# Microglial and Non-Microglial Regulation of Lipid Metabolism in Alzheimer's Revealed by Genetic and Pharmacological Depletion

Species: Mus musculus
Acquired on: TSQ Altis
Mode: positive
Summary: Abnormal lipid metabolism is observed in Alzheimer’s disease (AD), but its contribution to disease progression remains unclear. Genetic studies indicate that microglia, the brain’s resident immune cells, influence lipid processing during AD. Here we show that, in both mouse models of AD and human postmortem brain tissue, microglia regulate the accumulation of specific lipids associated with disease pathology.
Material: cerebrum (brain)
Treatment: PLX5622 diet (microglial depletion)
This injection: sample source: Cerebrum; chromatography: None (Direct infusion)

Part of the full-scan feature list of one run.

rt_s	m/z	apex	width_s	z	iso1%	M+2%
383	772.5	1.4e6	3	1	31	-
383	771.6	7.7e5	3	-	-	-
384	872.7	6.3e5	3	1	58	-
384	713.6	3.1e5	3	-	-	-
384	714.5	2.7e5	4	-	-	-
385	735.5	2.8e6	11	-	-	-
386	617.2	6.3e5	3	1	59	-
386	802.5	9.4e5	3	-	-	-
386	786.6	8.5e5	7	-	-	-
386	626.4	2.8e5	3	-	-	-
387	637.3	5.2e5	4	1	22	-
387	636.5	4.4e5	5	-	-	-
387	862.6	4.3e5	3	-	-	-
387	861.6	2.6e5	3	-	-	-
388	739.5	4.5e5	3	-	-	-
388	624.3	3.2e5	3	1	61	-
389	676.4	5.8e5	3	-	-	-
389	704.5	4.1e5	4	1	62	-
389	688.3	2.8e5	7	-	-	-
390	620.2	5.7e5	7	1	41	-
390	732.5	4.0e5	10	-	-	-
390	911.6	2.5e5	3	1	51	-
390	673.2	6.8e5	4	-	-	-
390	923.3	2.8e5	4	1	37	-
391	776.5	6.4e5	6	-	-	-
391	645.5	3.2e5	3	1	49	-
391	900.6	2.4e5	4	-	-	-
392	675.4	2.8e6	3	-	-	-
393	686.4	3.3e5	4	-	-	-
393	897.5	2.6e5	3	1	38	-
395	750.5	3.0e5	13	-	-	-
395	749.5	2.8e5	6	-	-	-
396	800.6	2.7e5	4	1	74	-
398	765.6	1.1e6	3	-	-	-
398	689.4	3.3e5	3	-	-	-
399	779.8	3.8e5	6	-	-	-
400	755.5	3.3e5	4	-	-	-
402	738.5	5.7e5	5	-	-	-
402	737.6	5.0e5	3	-	-	-
402	739.6	4.4e5	4	-	-	-
402	752.5	4.8e5	3	-	-	-
402	753.5	4.0e5	6	-	-	-
404	646.3	3.3e5	5	-	-	-
404	697.4	3.1e5	3	-	-	-
404	894.6	2.5e5	5	1	53	-
406	855.4	2.5e5	3	-	-	-
406	832.6	9.8e5	3	-	-	-
406	692.4	6.8e5	4	-	-	-
407	830.5	3.5e5	3	1	75	-
408	826.6	7.7e5	3	-	-	-
409	771.5	3.9e5	4	-	-	-
409	888.5	2.5e5	3	-	-	-
409	707.4	2.4e5	8	-	-	-
410	716.5	3.6e5	3	1	59	-
410	886.6	2.7e5	3	1	74	-
411	725.4	4.6e5	3	-	-	-
413	785.5	7.1e5	3	-	-	-
414	784.6	7.7e5	3	-	-	-
414	712.4	2.6e5	3	-	-	-
414	742.5	4.5e5	3	1	52	-
416	786.6	1.2e6	6	-	-	-
571	760.6	1.2e7	155	1	47	-
571	613.5	8.6e6	154	1	46	-
571	674.4	8.6e6	156	1	46	16
571	617.4	8.2e6	154	1	48	26
571	633.4	7.1e6	154	1	46	25
571	605.4	4.2e6	154	1	54	-
571	649.4	4.1e6	156	1	49	-
571	732.4	4.1e6	154	1	57	-
571	657.5	3.9e6	154	1	46	23
571	701.5	3.8e6	154	1	61	-
571	624.4	3.7e6	154	-	-	-
571	627.4	3.7e6	154	-	-	-
571	607.3	3.6e6	154	-	-	-
571	629.4	3.6e6	154	1	65	-
571	705.4	3.6e6	154	1	54	-
571	600.4	3.3e6	154	-	-	-
571	615.4	3.2e6	154	-	-	-
571	640.4	3.1e6	154	-	-	-
571	750.4	3.1e6	160	1	49	-
571	735.6	3.0e6	160	-	-	-
571	621.4	2.9e6	154	1	59	-
571	616.4	2.8e6	155	-	-	-
571	677.5	2.8e6	154	1	46	-
571	611.3	2.8e6	154	-	-	-
571	661.5	2.7e6	155	1	45	29
571	745.5	2.7e6	155	-	-	-
571	628.4	2.7e6	154	-	-	-
571	612.4	2.6e6	154	-	-	-
571	601.4	2.6e6	155	1	54	-
571	625.3	2.5e6	154	-	-	-
571	746.5	2.5e6	156	-	-	-
571	609.3	2.3e6	157	-	-	-
571	631.4	2.3e6	156	-	-	-
571	641.4	2.3e6	155	-	-	-
571	721.4	2.3e6	154	-	-	-
571	626.4	2.2e6	156	-	-	-
571	623.4	2.1e6	158	-	-	-
571	716.4	2.1e6	154	1	69	-
571	603.4	2.0e6	155	-	-	-
571	643.4	2.0e6	157	-	-	-
571	685.4	2.0e6	156	1	61	-
571	645.3	1.8e6	155	-	-	-
571	639.4	1.8e6	158	-	-	-
571	647.4	1.8e6	154	-	-	-
571	644.4	1.7e6	156	-	-	-
571	642.4	1.7e6	157	-	-	-
571	688.4	1.7e6	155	1	66	-
571	651.3	1.7e6	156	1	56	-
571	671.4	1.6e6	155	-	-	-
571	610.3	1.6e6	154	-	-	-
571	729.5	1.6e6	156	-	-	-
571	632.4	1.6e6	157	-	-	-
571	709.6	1.6e6	302	-	-	-
571	715.4	1.6e6	159	-	-	-
571	667.3	1.5e6	160	-	-	-
571	669.3	1.5e6	160	1	59	-
571	655.4	1.5e6	156	-	-	-
571	646.4	1.4e6	156	-	-	-
571	648.4	1.4e6	158	-	-	-
571	668.4	1.4e6	156	-	-	-
571	620.4	1.4e6	156	-	-	-
571	714.4	1.3e6	160	-	-	-
571	672.4	1.3e6	154	-	-	-
571	718.5	1.3e6	164	-	-	-
571	744.5	1.3e6	156	-	-	-
571	636.4	1.2e6	156	-	-	-
571	638.4	1.2e6	156	-	-	-
571	687.5	1.2e6	176	-	-	-
571	656.4	1.2e6	156	-	-	-
571	728.4	8.9e5	182	-	-	-
571	887.7	7.3e5	302	-	-	-
571	720.5	6.8e5	179	-	-	-
573	421.2	8.1e6	7	1	37	-
573	437.2	2.3e6	7	-	-	-
573	444.2	2.0e6	4	-	-	-
573	722.5	1.9e6	315	-	-	-
573	637.3	1.6e6	158	-	-	-
573	604.3	1.5e6	155	-	-	-
573	654.4	1.0e6	162	-	-	-
573	691.2	9.7e5	176	-	-	-
573	660.5	7.5e5	173	-	-	-
573	665.4	7.5e5	170	-	-	-
573	684.5	7.0e5	167	-	-	-
573	863.7	6.8e5	154	-	-	-
573	893.6	6.8e5	306	1	67	-
573	713.5	6.4e5	301	-	-	-
573	970.3	6.2e5	177	-	-	-
573	664.5	6.1e5	178	-	-	-
573	666.4	6.1e5	181	-	-	-
573	875.6	5.5e5	163	-	-	-
573	921.6	4.9e5	155	-	-	-
573	890.6	4.4e5	156	-	-	-
573	929.6	4.4e5	301	-	-	-
573	895.5	4.3e5	168	-	-	-
573	902.6	4.3e5	316	-	-	-
573	896.4	4.2e5	324	-	-	-
573	924.4	3.9e5	155	-	-	-
573	909.5	3.8e5	172	-	-	-
573	938.6	2.9e5	156	-	-	-
574	509.3	5.3e6	5	-	-	-
574	465.2	4.9e6	7	1	46	-
574	549.3	2.3e6	8	-	-	-
574	505.2	2.2e6	8	-	-	-
574	461.2	2.0e6	14	-	-	-
574	366.2	1.9e6	23	-	-	-
574	417.2	1.7e6	7	-	-	-
574	699.5	1.1e6	168	-	-	-
574	388.2	1.1e6	7	-	-	-
574	726.5	1.1e6	163	-	-	-
574	643.0	6.0e5	160	-	-	-
574	881.5	5.2e5	176	-	-	-
574	879.6	5.1e5	310	-	-	-
574	916.7	4.5e5	170	-	-	-
574	941.7	3.6e5	156	-	-	-
574	990.5	2.9e5	158	-	-	-
575	351.1	1.6e6	29	1	36	-
575	719.5	5.4e5	309	-	-	-
575	974.6	4.1e5	160	-	-	-
575	874.5	3.8e5	340	-	-	-
575	946.7	3.6e5	342	-	-	-
575	951.5	3.5e5	158	-	-	-
575	932.7	3.4e5	166	1	85	-
575	979.6	3.1e5	156	-	-	-
575	955.5	3.1e5	158	-	-	-
575	931.7	3.0e5	159	-	-	-
575	963.2	2.8e5	160	-	-	-
577	689.1	5.8e5	10	-	-	-
577	891.6	5.4e5	159	-	-	-
577	865.6	4.8e5	318	-	-	-
577	962.7	3.4e5	166	1	95	-
577	960.5	3.1e5	162	-	-	-
577	961.8	2.9e5	160	-	-	-
577	997.7	2.6e5	163	-	-	-
577	976.7	2.6e5	159	-	-	-
578	577.3	5.2e5	25	-	-	-
578	857.6	4.3e5	320	-	-	-
578	664.2	4.0e5	159	-	-	-
578	971.3	4.0e5	10	-	-	-
578	969.4	3.6e5	302	-	-	-
579	717.7	4.7e5	168	-	-	-
579	715.2	4.2e5	168	-	-	-
579	939.7	2.9e5	5	-	-	-
580	940.8	3.9e5	17	-	-	-
580	924.6	2.9e5	8	-	-	-
582	589.2	6.0e5	14	-	-	-
582	603.6	5.9e5	8	-	-	-
582	925.5	3.6e5	164	-	-	-
583	544.1	6.0e5	7	-	-	-
583	898.8	4.2e5	14	-	-	-
583	957.6	3.9e5	14	-	-	-
583	956.6	3.2e5	170	-	-	-
583	950.7	3.0e5	7	-	-	-
583	908.5	2.8e5	175	-	-	-
584	574.5	5.4e5	160	-	-	-
584	884.5	4.6e5	321	-	-	-
584	885.6	4.3e5	156	-	-	-
584	911.6	3.9e5	167	-	-	-
584	938.7	3.1e5	8	-	-	-
584	994.7	2.9e5	12	-	-	-
586	825.6	6.3e5	312	-	-	-
586	599.5	5.1e5	17	-	-	-
586	953.5	2.9e5	176	-	-	-
586	978.5	2.9e5	140	-	-	-
587	913.7	9.2e5	22	-	-	-
587	716.5	5.9e5	149	-	-	-
587	996.7	3.2e5	12	-	-	-
587	932.3	3.0e5	191	-	-	-
588	365.1	3.7e6	29	-	-	-
588	897.8	4.8e5	18	-	-	-
588	689.5	4.6e5	9	-	-	-
588	671.7	3.6e5	12	-	-	-
590	637.0	5.2e5	10	-	-	-
590	745.3	4.9e5	135	-	-	-
590	577.0	3.7e5	135	-	-	-
590	560.2	3.3e5	140	-	-	-
590	941.9	3.1e5	10	-	-	-
590	988.7	2.7e5	143	-	-	-
590	960.7	2.4e5	136	-	-	-
591	907.1	3.4e5	133	-	-	-
592	558.5	4.0e5	160	-	-	-
592	966.2	3.0e5	138	-	-	-
592	937.9	3.0e5	146	-	-	-
593	964.4	3.2e5	137	-	-	-
593	973.6	3.0e5	168	-	-	-
593	923.5	2.9e5	9	-	-	-
593	972.1	2.9e5	7	-	-	-
593	406.2	2.6e5	8	-	-	-
595	778.6	1.5e6	327	-	-	-
595	828.0	4.1e5	12	-	-	-
595	523.1	3.9e5	130	-	-	-
595	946.0	3.5e5	17	-	-	-
595	656.4	2.8e5	137	-	-	-
596	689.3	5.0e5	139	-	-	-
596	621.0	4.9e5	129	-	-	-
596	729.2	3.6e5	136	-	-	-
596	647.1	3.4e5	135	-	-	-
596	520.3	3.2e5	138	-	-	-
596	588.4	3.1e5	135	-	-	-
596	982.7	2.9e5	139	-	-	-
596	933.6	2.9e5	155	-	-	-
596	980.3	2.7e5	127	-	-	-
597	873.6	3.6e5	137	-	-	-
597	986.4	3.1e5	136	-	-	-
597	909.6	3.0e5	134	-	-	-
597	882.1	3.0e5	127	-	-	-
599	898.4	4.7e5	136	-	-	-
599	951.6	3.1e5	168	-	-	-
599	999.4	3.0e5	128	-	-	-
599	994.6	2.7e5	180	-	-	-
599	591.1	2.6e5	133	-	-	-
599	992.2	2.6e5	127	-	-	-
599	964.8	2.5e5	153	-	-	-
600	350.2	5.2e6	29	-	-	-
600	712.5	1.2e6	124	-	-	-
600	605.5	3.8e5	139	-	-	-
600	609.7	3.6e5	128	-	-	-
600	880.5	3.5e5	136	-	-	-
600	946.3	2.9e5	130	-	-	-
600	968.8	2.9e5	138	-	-	-
600	589.1	2.7e5	156	-	-	-
600	947.9	2.5e5	137	-	-	-
601	749.1	1.1e6	131	1	69	-
601	633.8	4.5e5	126	-	-	-
601	939.6	3.8e5	138	-	-	-
601	926.6	3.4e5	139	-	-	-
601	970.8	3.3e5	166	1	93	-
601	977.8	3.2e5	135	-	-	-
601	931.1	2.7e5	124	-	-	-
722	595.7	4.0e5	124	-	-	-
722	967.8	2.9e5	148	-	-	-
722	963.4	2.7e5	132	-	-	-
722	975.2	2.5e5	135	-	-	-
723	924.5	3.5e5	153	-	-	-
723	615.4	3.3e5	29	-	-	-
723	952.3	2.6e5	141	-	-	-
723	905.3	2.5e5	16	-	-	-
724	956.8	2.8e5	141	-	-	-
725	897.8	4.1e5	10	-	-	-
725	890.9	2.9e5	18	-	-	-
727	915.1	3.3e5	8	-	-	-
727	714.1	2.9e5	131	-	-	-
727	950.4	2.6e5	17	-	-	-
728	721.7	3.7e5	12	-	-	-
728	884.1	2.9e5	8	-	-	-
728	601.8	2.7e5	8	-	-	-
728	667.0	2.7e5	7	-	-	-
728	649.5	2.4e5	11	-	-	-
729	867.6	3.8e5	164	-	-	-
729	634.4	2.5e5	14	-	-	-
730	877.7	3.2e5	8	-	-	-
730	977.4	2.5e5	20	-	-	-
730	662.0	2.5e5	8	-	-	-
731	927.1	2.7e5	23	-	-	-
731	979.6	2.7e5	24	-	-	-
732	777.8	1.3e6	8	-	-	-
732	651.7	4.4e5	18	-	-	-
732	903.3	3.0e5	7	-	-	-
732	929.3	2.6e5	21	-	-	-
733	885.8	3.1e5	9	-	-	-
733	972.6	2.9e5	32	-	-	-
733	874.1	2.9e5	14	-	-	-
733	611.5	2.7e5	12	-	-	-
734	912.5	3.6e5	15	-	-	-
734	963.0	2.7e5	7	-	-	-
734	989.7	2.7e5	10	-	-	-
734	615.7	2.6e5	9	-	-	-
734	643.5	2.5e5	14	-	-	-
735	878.8	4.5e5	8	-	-	-
735	904.1	3.0e5	145	-	-	-
735	920.4	2.9e5	143	-	-	-
735	980.5	2.8e5	42	-	-	-
736	557.1	2.4e5	10	-	-	-
737	690.7	2.9e5	49	-	-	-
737	546.5	2.7e5	9	-	-	-
738	895.7	3.5e5	15	-	-	-
738	677.1	2.8e5	12	-	-	-
738	978.8	2.8e5	25	-	-	-
738	947.0	2.8e5	14	-	-	-
738	600.8	2.5e5	18	-	-	-
739	896.9	3.3e5	9	-	-	-
739	934.6	3.3e5	14	-	-	-
739	627.9	2.6e5	15	-	-	-
740	998.3	2.8e5	32	-	-	-
740	732.9	2.5e5	8	-	-	-
741	746.5	1.7e6	167	-	-	-
741	731.1	6.2e5	7	-	-	-
741	923.8	2.9e5	35	-	-	-
742	688.7	4.1e5	13	-	-	-
742	551.9	2.6e5	11	-	-	-
743	717.3	3.2e5	9	-	-	-
743	924.7	3.1e5	11	-	-	-
743	716.2	3.1e5	21	-	-	-
743	565.6	2.6e5	7	-	-	-
743	665.4	2.5e5	13	-	-	-
745	624.3	5.2e5	12	-	-	-
745	863.6	4.2e5	183	-	-	-
745	595.8	4.1e5	7	-	-	-
745	915.5	3.4e5	12	-	-	-
745	637.0	3.0e5	15	-	-	-
745	963.4	2.7e5	7	-	-	-
746	882.9	2.7e5	9	-	-	-
746	641.1	2.6e5	25	-	-	-
746	948.2	2.6e5	23	-	-	-
746	975.4	2.4e5	26	-	-	-
747	888.2	2.9e5	6	-	-	-
747	941.3	2.7e5	25	-	-	-
747	892.0	2.6e5	14	-	-	-
747	660.7	2.4e5	16	-	-	-
748	601.4	5.3e5	28	-	-	-
748	946.0	3.0e5	33	1	61	-
748	911.8	3.0e5	7	-	-	-
748	954.5	2.7e5	39	-	-	-
748	989.8	2.4e5	19	-	-	-
749	729.3	3.8e5	25	-	-	-
749	966.6	2.6e5	33	-	-	-
749	906.0	2.6e5	12	-	-	-
749	891.1	2.5e5	10	-	-	-
750	852.6	5.7e5	337	-	-	-
750	889.8	2.9e5	7	-	-	-
750	686.8	2.7e5	22	-	-	-
750	931.0	2.6e5	7	-	-	-
750	928.3	2.5e5	13	-	-	-
750	560.1	2.4e5	42	-	-	-
751	898.6	4.9e5	338	-	-	-
751	901.1	3.2e5	6	-	-	-
751	978.4	2.9e5	31	-	-	-
751	925.3	2.6e5	25	-	-	-
751	619.0	2.6e5	18	-	-	-
751	881.3	2.6e5	8	-	-	-
752	721.6	3.6e5	18	-	-	-
752	926.1	2.6e5	47	-	-	-
752	962.9	2.5e5	22	-	-	-
752	677.9	2.5e5	22	-	-	-
753	750.6	1.0e6	17	-	-	-
753	871.1	4.2e5	11	-	-	-
753	893.1	3.5e5	8	-	-	-
753	896.0	3.4e5	12	-	-	-
753	575.5	3.3e5	18	-	-	-
753	974.3	2.7e5	16	-	-	-
